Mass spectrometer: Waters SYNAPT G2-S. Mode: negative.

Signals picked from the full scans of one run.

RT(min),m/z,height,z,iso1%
11.58,843.653,4.7e2,1,79
11.58,159.893,4.6e2,-,-
11.58,309.005,1.7e2,-,-
11.58,453.393,1.7e2,-,-
11.58,459.325,1.4e2,-,-
11.58,411.242,1.3e2,-,-
11.58,501.133,1.2e2,-,-
11.59,415.320,4.9e2,-,-
11.59,285.243,4.2e2,-,-
11.59,586.366,3.8e2,-,-
11.59,491.317,2.7e2,-,-
11.59,681.507,2.4e2,-,-
11.59,309.145,1.9e2,-,-
11.61,681.527,4.2e2,-,-
11.61,280.168,4.0e2,-,-
11.61,405.302,3.9e2,-,-
11.61,551.180,3.7e2,-,-
11.61,463.294,2.0e2,-,-
11.61,198.866,1.9e2,-,-
11.61,411.349,1.8e2,-,-
11.61,337.163,1.8e2,-,-
11.61,875.701,1.8e2,-,-
11.61,367.356,1.7e2,-,-
11.61,363.265,1.6e2,-,-
11.63,429.195,4.4e2,-,-
11.63,505.335,2.1e2,-,-
11.63,188.101,1.7e2,-,-
11.65,909.670,4.6e2,-,-
11.65,263.876,4.4e2,-,-
11.65,439.376,3.6e2,-,-
11.65,297.048,1.5e2,-,-
11.66,112.986,7.7e2,-,-
11.66,920.708,5.0e2,-,-
11.66,368.267,4.7e2,-,-
11.66,269.247,3.7e2,-,-
11.66,128.035,2.9e2,-,-
11.66,322.893,2.4e2,-,-
11.66,254.828,2.0e2,-,-
11.68,233.155,2.8e2,-,-
11.68,258.845,2.1e2,-,-
11.68,335.227,2.0e2,-,-
11.68,325.201,1.1e2,-,-
11.70,97.933,5.0e2,-,-
11.70,525.304,3.9e2,-,-
11.70,265.875,3.9e2,-,-
11.70,335.223,3.7e2,-,-
11.70,607.344,3.1e2,-,-
11.70,254.850,2.3e2,-,-
11.70,101.925,2.2e2,-,-
11.70,400.831,1.7e2,-,-
11.71,274.885,7.5e2,1,25
11.71,267.235,4.7e2,-,-
11.71,805.575,2.2e2,-,-
11.71,410.857,2.2e2,-,-
11.71,325.273,1.8e2,-,-
11.71,296.794,1.7e2,-,-
11.71,273.885,1.6e2,-,-
11.71,210.081,1.6e2,-,-
11.71,551.241,1.5e2,-,-
11.71,292.987,1.4e2,-,-
11.74,206.897,5.3e2,-,-
11.74,267.232,4.6e2,-,-
11.74,305.248,3.6e2,-,-
11.74,316.947,3.1e2,-,-
11.74,216.888,2.9e2,-,-
11.74,303.232,2.6e2,-,-
11.74,191.919,1.8e2,-,-
11.74,201.076,1.5e2,-,-
11.76,919.706,6.4e2,-,-
11.76,157.013,3.6e2,-,-
11.76,197.992,2.6e2,-,-
11.76,134.061,2.4e2,-,-
11.76,162.933,1.8e2,-,-
11.76,412.349,1.8e2,-,-
11.76,695.544,1.6e2,-,-
11.76,383.189,1.5e2,-,-
11.76,171.067,1.2e2,-,-
11.78,242.176,7.8e2,-,-
11.78,263.879,5.1e2,-,-
11.78,471.331,4.8e2,-,-
11.78,239.067,4.3e2,-,-
11.78,143.924,4.1e2,-,-
11.78,378.750,2.0e2,-,-
11.78,132.900,1.8e2,-,-
11.78,365.059,1.8e2,-,-
11.78,176.886,1.2e2,-,-
11.79,238.836,6.5e2,-,-
11.79,125.097,3.2e2,-,-
11.79,411.345,3.1e2,-,-
11.79,310.179,2.5e2,-,-
11.79,136.863,2.5e2,-,-
11.79,266.852,2.2e2,-,-
11.79,397.225,2.2e2,-,-
11.79,307.173,1.8e2,-,-
11.79,145.051,1.4e2,-,-
11.79,274.845,1.3e2,-,-
11.79,200.021,1.2e2,-,-
11.79,343.211,1.2e2,-,-
11.79,988.788,1.2e2,-,-
11.79,117.142,1.1e2,-,-
11.81,195.064,5.1e2,-,-
11.81,92.929,3.2e2,-,-
11.81,224.025,2.1e2,-,-
11.81,306.920,1.4e2,-,-
11.81,344.876,1.3e2,-,-
11.81,151.041,9.3e1,-,-
11.83,208.922,2.0e2,-,-
11.85,341.160,4.8e2,-,-
11.85,667.510,2.2e2,-,-
11.85,284.840,2.1e2,-,-
11.85,172.097,1.3e2,-,-
11.86,237.035,3.2e2,-,-
11.86,242.174,3.0e2,-,-
11.86,463.303,2.0e2,-,-
11.86,384.935,1.9e2,-,-
11.86,93.035,1.9e2,-,-
11.86,146.983,1.7e2,-,-
11.88,511.286,4.0e2,-,-
11.88,277.066,2.7e2,-,-
11.88,284.874,2.0e2,-,-
11.90,485.348,7.6e2,-,-
11.90,135.895,6.1e2,-,-
11.90,167.975,5.0e2,-,-
11.90,134.007,3.4e2,-,-
11.90,432.192,3.0e2,-,-
11.90,306.822,2.8e2,-,-
11.90,335.229,2.1e2,-,-
11.90,635.377,1.9e2,-,-
11.90,423.223,1.8e2,-,-
11.93,313.238,5.5e2,-,-
11.93,207.066,1.7e2,-,-
11.93,223.841,1.2e2,-,-
11.94,137.025,4.6e2,-,-
11.94,132.900,2.6e2,-,-
11.94,198.865,2.0e2,-,-
11.96,178.051,7.3e2,-,-
11.96,909.675,5.7e2,1,75
11.96,919.710,5.4e2,-,-
11.96,166.062,4.2e2,-,-
11.96,691.529,3.1e2,-,-
11.96,177.895,2.5e2,-,-
11.96,467.409,2.3e2,-,-
11.96,178.903,2.3e2,-,-
11.96,1175.771,2.1e2,-,-
11.96,471.327,1.9e2,-,-
11.96,433.189,1.6e2,-,-
11.96,269.245,1.1e2,-,-
11.98,873.700,8.1e2,1,72
11.98,381.231,7.0e2,-,-
11.98,224.028,5.5e2,-,-
11.98,315.184,5.3e2,-,-
11.98,691.536,5.2e2,-,-
11.98,192.912,4.5e2,-,-
11.98,166.981,4.1e2,-,-
11.98,459.196,4.1e2,-,-
11.98,395.150,3.8e2,-,-
11.98,277.147,3.6e2,-,-
11.98,159.892,3.5e2,-,-
11.98,96.961,3.2e2,-,-
11.98,158.941,2.9e2,-,-
11.98,527.180,2.8e2,-,-
11.98,353.341,2.8e2,-,-
11.98,316.887,2.3e2,-,-
11.98,239.913,2.2e2,-,-
11.98,383.208,2.0e2,-,-
11.98,569.367,1.9e2,-,-
11.98,252.134,1.9e2,-,-
11.98,148.052,1.9e2,-,-
11.98,491.338,1.7e2,-,-
11.98,913.676,1.7e2,-,-
11.98,281.160,1.6e2,-,-
11.98,449.167,1.6e2,-,-
11.98,693.535,1.5e2,-,-
11.99,340.209,6.4e2,-,-
11.99,251.051,5.1e2,-,-
11.99,453.395,2.6e2,-,-
11.99,337.028,2.5e2,-,-
11.99,197.991,2.2e2,-,-
11.99,465.304,2.0e2,-,-
11.99,495.440,1.5e2,-,-
12.03,499.363,8.0e2,-,-
12.03,874.691,2.1e2,-,-
12.03,646.526,1.7e2,-,-
12.03,379.074,1.4e2,-,-
12.03,279.126,1.3e2,-,-
12.03,295.227,1.1e2,-,-
12.03,570.368,1.0e2,-,-
12.05,417.222,5.7e2,-,-
12.05,379.178,4.7e2,-,-
12.05,421.166,4.0e2,-,-
12.05,366.226,3.7e2,-,-
12.05,485.209,3.5e2,-,-
12.05,282.029,2.8e2,-,-
12.05,93.035,2.4e2,-,-
12.05,627.409,2.2e2,-,-
12.05,128.010,1.8e2,-,-
12.06,295.176,2.6e2,-,-
12.06,159.066,1.9e2,-,-
12.06,235.022,1.8e2,-,-
12.06,183.003,1.1e2,-,-
